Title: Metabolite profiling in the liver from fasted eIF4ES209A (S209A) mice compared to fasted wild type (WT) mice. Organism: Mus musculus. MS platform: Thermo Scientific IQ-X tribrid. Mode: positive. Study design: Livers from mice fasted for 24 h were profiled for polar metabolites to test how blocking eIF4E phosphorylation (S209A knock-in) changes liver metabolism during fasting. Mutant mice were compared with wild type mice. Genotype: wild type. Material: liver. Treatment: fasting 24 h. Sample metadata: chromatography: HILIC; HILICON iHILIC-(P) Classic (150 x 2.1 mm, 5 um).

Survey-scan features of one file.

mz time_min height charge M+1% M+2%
176.067 8.36 5.3e5 - - -
649.079 8.36 4.6e5 1 22 5
325.044 8.39 4.0e6 1 9 2
97.028 8.39 8.1e5 1 6 -
489.115 8.44 5.9e6 1 15 3
164.074 8.44 7.5e5 1 6 4
102.055 8.44 4.7e5 - - -
175.083 8.47 1.5e6 1 5 -
204.087 8.52 3.6e6 1 8 1
186.076 8.52 1.8e6 1 7 -
608.090 8.52 1.8e6 1 20 5
138.055 8.52 1.0e6 1 7 -
354.140 8.52 7.7e5 1 16 3
212.044 8.57 5.9e5 1 4 -
300.085 8.62 1.5e6 1 9 2
326.127 8.62 7.3e5 1 14 -
202.108 8.62 4.4e5 1 8 -
349.055 8.70 3.3e6 1 9 2
142.026 8.70 3.0e6 1 2 -
74.096 8.70 2.2e6 1 5 -
137.046 8.70 2.1e6 1 5 -
218.066 8.70 5.1e5 1 10 -
428.037 8.73 3.9e6 1 11 2
664.172 8.75 8.1e5 1 27 11
335.074 8.75 5.2e5 1 10 4
100.112 9.04 1.5e6 1 7 -
324.059 9.07 1.7e6 1 9 -
171.113 9.07 1.5e6 1 8 -
447.068 9.07 1.4e6 1 12 3
233.150 9.07 1.4e6 1 9 -
122.081 9.07 1.1e6 1 5 -
144.982 9.07 1.0e6 1 4 42
124.087 9.07 7.6e5 - - -
112.051 9.07 4.2e5 - - -
105.110 9.09 3.4e6 - - -
631.149 9.09 5.1e5 1 22 -
310.113 9.12 5.6e5 1 14 -
104.107 9.20 3.5e8 1 7 -
405.010 9.22 5.0e6 1 11 -
584.089 9.22 1.7e6 1 20 -
104.114 9.22 6.7e5 - - -
422.036 9.22 5.6e5 - - -
104.107 9.25 3.7e8 1 0 -
105.104 9.25 1.4e6 - - -
104.110 9.30 7.2e6 1 9 14
104.113 9.32 1.1e6 - - -
295.150 9.35 5.8e5 1 12 -
364.066 9.38 6.0e6 1 11 -
727.123 9.38 7.3e5 1 28 7
152.057 9.40 4.5e5 - - -
265.112 9.51 2.2e6 1 11 4
327.597 9.53 4.4e5 2 23 -
136.062 9.61 1.3e6 1 5 -
116.107 9.66 5.5e5 1 6 -
242.642 9.69 3.1e6 2 25 -
744.083 9.74 1.3e6 1 25 6
654.061 9.79 5.2e5 1 20 6
212.095 9.93 1.5e7 1 7 5
613.159 9.98 1.7e7 1 26 11
308.091 9.98 2.4e6 1 10 4
307.084 9.98 1.3e6 2 23 -
226.180 10.03 6.1e5 1 14 -
104.071 10.06 2.1e6 1 5 -
171.113 10.06 1.8e6 1 8 -
247.167 10.06 1.1e6 - - -
175.144 10.06 1.1e6 1 8 -
206.152 10.11 1.1e6 2 23 -
188.116 10.16 5.2e5 2 16 -
375.225 10.16 4.9e5 1 17 -
194.085 10.19 5.5e5 1 8 -
112.087 10.21 5.6e5 1 6 -
132.102 10.24 6.7e5 1 6 -
164.128 10.26 6.7e5 1 7 -
203.150 10.29 4.7e6 1 8 -
160.076 10.37 2.8e6 1 10 -
177.102 10.37 9.6e5 1 9 -
104.071 10.45 1.2e6 - - -
234.077 10.53 8.0e5 - - -
122.081 10.58 1.1e6 - - -
137.071 10.68 4.1e6 1 7 -
151.626 10.68 4.9e5 2 19 -
189.160 10.81 8.1e6 1 10 -
298.188 10.89 9.9e5 1 14 1
357.251 10.97 1.4e6 1 16 2
179.129 10.97 6.1e5 2 19 -
191.139 11.08 1.0e6 1 8 -
133.097 11.11 3.6e6 1 5 -
116.071 11.11 2.3e6 1 5 -
115.087 11.11 9.1e5 1 5 -
255.098 11.19 3.7e6 1 11 1
123.055 11.21 3.7e6 1 6 -
161.129 11.37 1.5e6 1 7 -
246.181 11.69 2.5e7 1 12 1
120.102 11.71 1.5e6 1 5 -
84.081 11.90 6.7e5 - - -
147.113 11.98 7.8e6 1 6 -
130.086 11.98 2.7e6 1 6 -
358.201 11.98 1.1e6 1 13 3
84.081 12.00 1.7e6 1 5 -
102.091 12.00 6.9e5 1 5 -
128.071 12.00 4.5e5 1 6 3
250.051 12.03 5.9e5 1 7 8
320.218 12.27 5.1e5 1 16 -
257.933 12.69 3.2e6 - - -
262.888 12.69 4.8e5 - - -
90.091 12.72 5.2e5 - - -
234.077 13.21 5.7e5 1 8 5
250.051 13.29 5.5e5 1 7 9
86.909 13.45 1.1e6 - - -
84.911 13.47 2.5e6 - - -
94.930 13.55 1.3e6 - - -
176.876 13.66 3.6e6 1 1 22
94.930 13.66 3.3e6 - - -
298.814 13.66 8.0e5 1 2 25
96.928 13.66 5.8e5 - - -
160.902 13.69 7.4e6 1 1 16
144.928 13.69 6.3e6 1 1 7
200.894 13.69 2.1e6 1 1 13
282.840 13.69 1.5e6 1 2 19
266.866 13.69 1.4e6 1 2 14
216.868 13.69 1.3e6 1 1 20
78.956 13.69 1.3e6 - - -
322.833 13.69 7.7e5 1 3 19
250.892 13.69 6.2e5 1 2 7
306.859 13.69 5.8e5 1 3 14
338.807 13.69 4.7e5 1 3 27
128.954 13.71 2.1e6 1 1 1
184.920 13.71 1.2e6 1 1 6
78.956 13.79 8.9e5 - - -
90.091 14.01 5.0e5 - - -
123.055 14.19 1.3e6 - - -
247.167 14.19 6.3e5 - - -
158.165 14.27 5.5e5 1 9 -
250.051 14.50 6.1e5 - - -
171.149 14.53 9.3e5 - - -
144.982 14.55 5.1e5 - - -
268.104 14.97 4.2e5 - - -
136.062 15.13 7.0e5 - - -
90.091 15.13 5.7e5 - - -
124.087 15.16 4.3e5 - - -
90.091 15.34 5.8e5 - - -
212.095 15.73 8.0e6 1 7 4
171.113 15.73 1.0e6 - - -
122.081 15.73 9.5e5 - - -
104.071 15.73 9.0e5 - - -
90.091 15.76 6.0e5 - - -
98.071 16.21 1.4e6 1 3 -
234.077 16.29 8.0e5 1 8 -
90.091 16.44 7.2e5 - - -
124.087 16.52 1.1e6 1 7 -
124.087 16.78 4.6e5 - - -
90.091 16.84 7.9e5 - - -
124.087 17.50 4.8e5 - - -
98.071 17.92 1.5e6 - - -
124.087 17.97 8.6e5 - - -
